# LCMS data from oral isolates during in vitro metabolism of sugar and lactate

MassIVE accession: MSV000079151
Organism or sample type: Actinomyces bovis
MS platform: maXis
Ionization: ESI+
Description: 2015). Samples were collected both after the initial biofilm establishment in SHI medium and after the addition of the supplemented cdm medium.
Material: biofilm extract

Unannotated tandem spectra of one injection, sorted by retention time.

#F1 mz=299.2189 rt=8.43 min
93.0698 7.3; 99.0892 8.1; 172.1723 7.0; 205.9620 8.1; 239.2374 9.7; 252.2686 22.3; 258.2508 12.7; 282.2774 100.0; 283.2863 17.1; 299.2165 9.8

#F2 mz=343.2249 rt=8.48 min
136.9216 12.1; 146.9110 11.9; 186.0928 10.5; 189.0720 10.7; 199.8840 11.4; 201.0506 11.6; 326.2208 10.0; 340.3711 9.9; 341.2066 34.5; 343.2241 100.0

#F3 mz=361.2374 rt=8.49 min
151.1089 10.8; 164.1136 11.6; 184.0730 13.4; 209.0583 10.2; 229.1138 10.1; 254.9421 9.9; 344.2290 11.3; 345.1166 10.6; 359.2178 40.8; 361.2333 100.0

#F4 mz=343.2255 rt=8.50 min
145.1025 7.8; 163.0730 15.8; 168.9313 6.6; 233.0435 7.2; 265.1180 7.3; 265.8898 6.9; 272.0455 6.8; 287.1153 8.5; 341.2134 19.6; 343.2229 100.0

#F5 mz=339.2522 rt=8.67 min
91.0590 27.2; 109.0697 35.3; 145.1017 31.7; 197.9106 26.3; 209.1099 29.5; 275.1133 26.8; 303.2371 33.5; 309.0680 31.7; 337.1031 100.0; 337.2318 44.2

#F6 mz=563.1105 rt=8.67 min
172.0913 10.9; 247.0626 10.2; 347.1120 10.7; 385.1692 10.9; 473.2718 10.5; 478.2161 10.4; 487.5574 10.7; 511.9948 12.0; 561.3165 10.7; 563.1096 100.0

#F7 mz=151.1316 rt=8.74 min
118.0606 2.5; 120.0810 8.7; 132.0028 3.2; 134.0959 32.2; 135.1040 100.0; 136.1065 12.5; 151.1313 14.9

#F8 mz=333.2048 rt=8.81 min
110.1053 40.7; 115.0292 36.7; 147.1161 40.0; 189.0419 48.0; 248.0900 58.7; 272.2065 38.0; 295.1188 38.0; 315.1894 100.0; 317.1432 42.0; 331.2123 72.7

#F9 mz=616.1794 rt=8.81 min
157.9566 13.5; 286.8794 13.5; 309.2503 13.9; 350.8824 14.3; 464.4726 13.5; 498.1368 15.0; 547.1874 13.1; 557.1522 55.9; 558.1586 20.3; 616.1754 100.0

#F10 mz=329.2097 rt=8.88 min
105.0360 15.5; 130.9337 14.1; 137.0008 17.7; 283.2000 12.3; 286.2796 14.6; 289.1529 100.0; 289.2133 13.6; 290.1568 13.4; 311.2107 13.0; 329.2099 36.8

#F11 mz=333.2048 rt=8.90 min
124.1156 14.5; 171.0097 12.2; 184.9407 12.2; 235.8808 12.9; 245.0337 15.8; 248.9465 12.5; 249.1129 13.4; 257.1522 12.5; 258.8872 13.1; 333.2027 100.0

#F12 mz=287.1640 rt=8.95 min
139.0256 13.6; 145.0618 11.3; 178.9411 13.4; 243.0905 12.5; 245.0929 12.6; 256.0809 14.7; 265.9061 20.1; 269.1924 32.4; 277.1507 11.3; 287.1613 100.0

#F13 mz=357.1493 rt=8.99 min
134.0445 5.8; 187.0035 5.6; 217.1197 5.6; 222.9412 6.8; 233.9833 6.7; 315.1825 6.0; 319.9241 5.6; 352.2180 6.6; 355.1814 10.2; 357.1462 100.0

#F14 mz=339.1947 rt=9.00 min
147.1209 13.0; 184.0729 14.2; 247.1253 14.8; 303.2424 13.7; 315.0624 11.9; 322.2457 15.5; 329.0405 14.4; 337.1028 24.0; 337.1864 24.7; 339.1926 100.0

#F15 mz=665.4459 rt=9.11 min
138.0721 20.0; 262.9223 15.7; 343.2209 20.0; 344.2267 18.1; 357.1393 15.7; 370.1332 14.0; 401.9921 14.9; 426.1668 15.4; 490.3918 18.6; 665.4433 100.0

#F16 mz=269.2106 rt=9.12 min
100.9923 7.4; 142.0763 7.1; 149.0366 7.3; 158.0441 7.3; 180.0824 6.5; 240.9171 8.0; 248.1025 7.2; 264.1080 7.9; 267.1667 8.0; 269.2089 100.0

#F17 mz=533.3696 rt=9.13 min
103.0365 10.2; 312.2076 10.4; 324.0095 14.6; 325.2031 10.1; 342.9018 10.1; 386.1740 10.9; 390.2678 11.1; 460.3854 10.6; 516.7661 10.2; 533.3660 100.0

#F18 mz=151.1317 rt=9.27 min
120.0799 14.7; 121.0850 3.3; 132.0805 2.6; 134.0965 28.4; 135.1037 100.0; 136.1071 11.8; 137.0450 2.3; 151.1303 27.2

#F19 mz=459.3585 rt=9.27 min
136.9262 11.5; 174.1338 10.9; 317.0967 11.5; 364.4385 10.7; 419.2538 16.3; 437.1276 11.2; 456.2724 29.0; 456.7739 47.6; 457.2618 15.8; 459.3520 100.0

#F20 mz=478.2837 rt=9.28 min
221.1410 6.0; 329.2173 6.3; 397.0274 6.1; 407.1557 6.1; 428.1779 6.3; 475.2004 5.6; 475.2754 6.4; 475.8098 8.1; 476.3403 5.7; 478.2823 100.0

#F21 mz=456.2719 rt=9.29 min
111.0385 4.3; 144.0973 4.5; 155.0955 4.1; 199.1219 4.3; 211.1408 4.7; 317.2561 4.7; 387.1323 5.0; 435.3401 5.0; 439.3188 4.3; 456.2671 100.0

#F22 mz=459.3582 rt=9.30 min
200.0976 16.2; 287.9654 11.9; 415.1132 10.9; 419.2540 14.1; 456.2188 9.9; 456.2653 38.3; 456.7705 100.0; 457.2727 38.5; 457.7723 15.7; 459.3556 46.3

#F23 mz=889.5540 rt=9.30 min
233.1910 7.4; 434.0164 9.5; 507.2054 9.5; 527.9641 7.6; 604.0518 8.0; 640.1502 7.7; 644.0139 9.0; 789.3173 7.9; 887.6112 7.3; 889.5451 100.0

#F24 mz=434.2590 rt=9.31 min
111.0994 4.0; 165.0930 5.5; 227.9642 4.1; 329.1559 3.5; 404.4816 4.1; 407.2079 3.5; 408.9849 3.3; 431.7433 9.8; 432.2546 6.7; 434.2554 100.0

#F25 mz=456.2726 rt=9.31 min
137.1312 6.7; 173.0587 6.7; 216.9935 7.7; 261.1309 7.2; 373.1562 6.6; 374.0640 7.3; 376.6590 6.6; 394.0983 6.7; 432.2024 7.3; 456.2694 100.0

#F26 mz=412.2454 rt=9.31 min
133.0859 5.4; 177.0876 4.2; 335.1891 6.2; 353.1896 5.8; 383.1837 4.2; 394.3196 4.5; 409.2403 4.2; 409.7312 8.4; 410.2256 4.3; 412.2412 100.0

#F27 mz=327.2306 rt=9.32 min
122.9894 14.6; 239.0485 13.2; 285.2762 16.6; 286.3097 14.6; 297.6917 16.1; 303.6826 15.0; 305.3043 13.5; 313.1118 13.0; 325.2171 38.6; 327.2296 100.0

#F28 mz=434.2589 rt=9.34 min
161.1112 8.7; 192.9584 8.0; 193.9937 8.6; 301.2528 11.0; 312.0175 9.6; 367.2021 8.7; 382.2376 9.1; 394.1814 8.0; 431.7475 9.6; 434.2541 100.0

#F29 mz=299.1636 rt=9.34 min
118.0843 6.5; 177.0902 6.9; 239.1809 6.2; 241.1548 6.7; 256.0362 6.2; 258.2786 10.6; 267.1113 6.9; 276.2597 7.8; 279.2320 6.4; 299.1609 100.0

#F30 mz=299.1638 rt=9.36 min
107.0835 8.9; 147.0846 8.4; 196.0866 8.8; 197.0911 8.9; 235.0834 7.9; 258.2820 29.4; 261.0827 7.9; 281.1739 8.5; 287.0443 9.6; 299.1608 100.0
